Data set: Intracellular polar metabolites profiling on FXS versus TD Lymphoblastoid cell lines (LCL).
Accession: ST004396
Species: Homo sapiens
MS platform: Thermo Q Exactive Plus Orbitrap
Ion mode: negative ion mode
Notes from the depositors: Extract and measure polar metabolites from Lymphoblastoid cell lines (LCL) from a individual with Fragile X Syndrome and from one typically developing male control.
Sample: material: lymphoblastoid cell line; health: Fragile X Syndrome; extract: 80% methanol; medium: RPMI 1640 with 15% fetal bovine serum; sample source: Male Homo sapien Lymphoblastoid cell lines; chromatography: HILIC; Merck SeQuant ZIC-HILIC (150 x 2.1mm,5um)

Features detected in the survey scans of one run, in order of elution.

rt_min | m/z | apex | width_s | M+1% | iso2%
11.71 | 171.067 | 3.0e5 | 6 | - | -
11.71 | 133.051 | 2.8e5 | 7 | - | -
11.71 | 175.062 | 2.4e5 | 6 | - | -
11.71 | 90.008 | 2.4e5 | 6 | - | -
11.71 | 150.066 | 2.4e5 | 6 | - | -
11.71 | 147.067 | 2.1e5 | 6 | - | -
11.71 | 189.077 | 2.0e5 | 6 | - | -
11.71 | 162.066 | 2.0e5 | 6 | - | -
11.71 | 160.051 | 1.6e5 | 4 | - | -
11.71 | 149.046 | 1.6e5 | 4 | - | -
11.71 | 172.062 | 1.5e5 | 4 | - | -
11.71 | 173.046 | 1.5e5 | 6 | - | -
11.71 | 177.077 | 1.4e5 | 6 | - | -
11.71 | 146.071 | 1.3e5 | 4 | - | -
11.71 | 198.078 | 1.2e5 | 4 | - | -
11.71 | 216.089 | 1.2e5 | 4 | - | -
11.71 | 164.046 | 1.2e5 | 6 | - | -
11.71 | 214.073 | 1.0e5 | 4 | - | -
11.71 | 190.073 | 9.8e4 | 4 | - | -
11.71 | 201.078 | 9.8e4 | 6 | - | -
11.71 | 184.062 | 9.3e4 | 4 | - | -
11.71 | 188.057 | 8.7e4 | 4 | - | -
11.71 | 120.019 | 8.6e4 | 6 | - | -
11.71 | 150.030 | 8.6e4 | 4 | - | -
11.71 | 123.019 | 8.5e4 | 4 | - | -
11.71 | 116.024 | 8.0e4 | 6 | - | -
11.71 | 176.046 | 7.8e4 | 25 | - | -
11.71 | 228.089 | 7.5e4 | 4 | - | -
11.71 | 174.078 | 7.3e4 | 4 | - | -
11.71 | 225.089 | 7.1e4 | 4 | - | -
11.71 | 161.082 | 6.9e4 | 4 | - | -
11.71 | 160.062 | 6.7e4 | 6 | - | -
11.71 | 191.057 | 6.6e4 | 4 | - | -
11.71 | 134.071 | 6.5e4 | 4 | - | -
11.71 | 183.067 | 6.4e4 | 4 | - | -
11.71 | 212.094 | 6.3e4 | 4 | - | -
11.71 | 232.084 | 6.2e4 | 3 | - | -
11.71 | 200.094 | 6.2e4 | 4 | - | -
11.71 | 205.072 | 5.6e4 | 4 | - | -
11.71 | 140.045 | 5.5e4 | 4 | - | -
11.71 | 229.084 | 5.3e4 | 4 | - | -
11.71 | 119.060 | 5.1e4 | 6 | - | -
11.71 | 230.105 | 4.9e4 | 6 | - | -
11.71 | 165.077 | 4.8e4 | 18 | - | -
11.71 | 196.062 | 4.7e4 | 6 | - | -
11.71 | 176.057 | 4.5e4 | 4 | - | -
11.76 | 256.003 | 2.3e5 | 13 | 10 | 6
11.76 | 125.899 | 4.0e4 | 22 | - | -
11.79 | 522.988 | 8.4e4 | 18 | - | -
11.81 | 271.473 | 7.2e4 | 13 | 17 | -
11.81 | 442.018 | 4.3e4 | 13 | 13 | -
11.81 | 157.117 | 4.1e4 | 9 | - | -
11.81 | 545.952 | 4.0e4 | 19 | 14 | -
11.84 | 98.023 | 3.2e5 | 29 | - | -
11.84 | 157.051 | 3.1e5 | 15 | - | -
11.84 | 92.024 | 2.9e5 | 23 | - | -
11.84 | 159.067 | 2.8e5 | 15 | - | -
11.84 | 74.992 | 2.6e5 | 50 | - | -
11.84 | 186.078 | 2.5e5 | 16 | - | -
11.84 | 238.870 | 2.1e5 | 48 | - | -
11.84 | 177.077 | 1.5e5 | 16 | - | -
11.84 | 216.089 | 1.2e5 | 15 | - | -
11.84 | 150.030 | 1.2e5 | 6 | - | -
11.84 | 116.024 | 1.0e5 | 9 | - | -
11.84 | 138.066 | 1.0e5 | 15 | - | -
11.84 | 108.038 | 9.5e4 | 15 | - | -
11.84 | 158.046 | 9.4e4 | 15 | - | -
11.84 | 152.046 | 9.3e4 | 16 | - | -
11.84 | 166.061 | 9.1e4 | 19 | - | -
11.84 | 147.029 | 9.1e4 | 22 | - | -
11.84 | 138.030 | 8.9e4 | 16 | - | -
11.84 | 213.089 | 8.9e4 | 13 | - | -
11.84 | 134.071 | 8.6e4 | 16 | - | -
11.84 | 210.078 | 8.5e4 | 15 | - | -
11.84 | 135.055 | 8.5e4 | 6 | - | -
11.84 | 94.003 | 8.3e4 | 7 | - | -
11.84 | 133.059 | 7.9e4 | 16 | - | -
11.84 | 135.030 | 7.7e4 | 15 | - | -
11.84 | 108.055 | 7.4e4 | 19 | - | -
11.84 | 162.078 | 7.0e4 | 9 | - | -
11.84 | 205.072 | 6.9e4 | 7 | - | -
11.84 | 200.094 | 6.7e4 | 9 | - | -
11.84 | 196.062 | 6.5e4 | 15 | - | -
11.84 | 161.082 | 6.5e4 | 15 | - | -
11.84 | 174.078 | 6.5e4 | 15 | - | -
11.84 | 212.094 | 6.4e4 | 16 | - | -
11.84 | 119.060 | 6.3e4 | 7 | - | -
11.84 | 183.067 | 6.3e4 | 18 | - | -
11.84 | 200.057 | 5.9e4 | 15 | - | -
11.84 | 174.066 | 5.7e4 | 7 | - | -
11.84 | 193.072 | 5.6e4 | 7 | - | -
11.84 | 132.019 | 5.5e4 | 9 | - | -
11.84 | 203.093 | 5.1e4 | 18 | - | -
11.84 | 204.089 | 5.1e4 | 18 | - | -
11.84 | 156.056 | 4.8e4 | 7 | - | -
11.84 | 164.065 | 4.7e4 | 6 | - | -
11.84 | 239.105 | 4.7e4 | 3 | - | -
11.84 | 176.057 | 4.6e4 | 7 | - | -
11.84 | 169.051 | 4.6e4 | 6 | - | -
11.84 | 135.019 | 4.5e4 | 19 | - | -
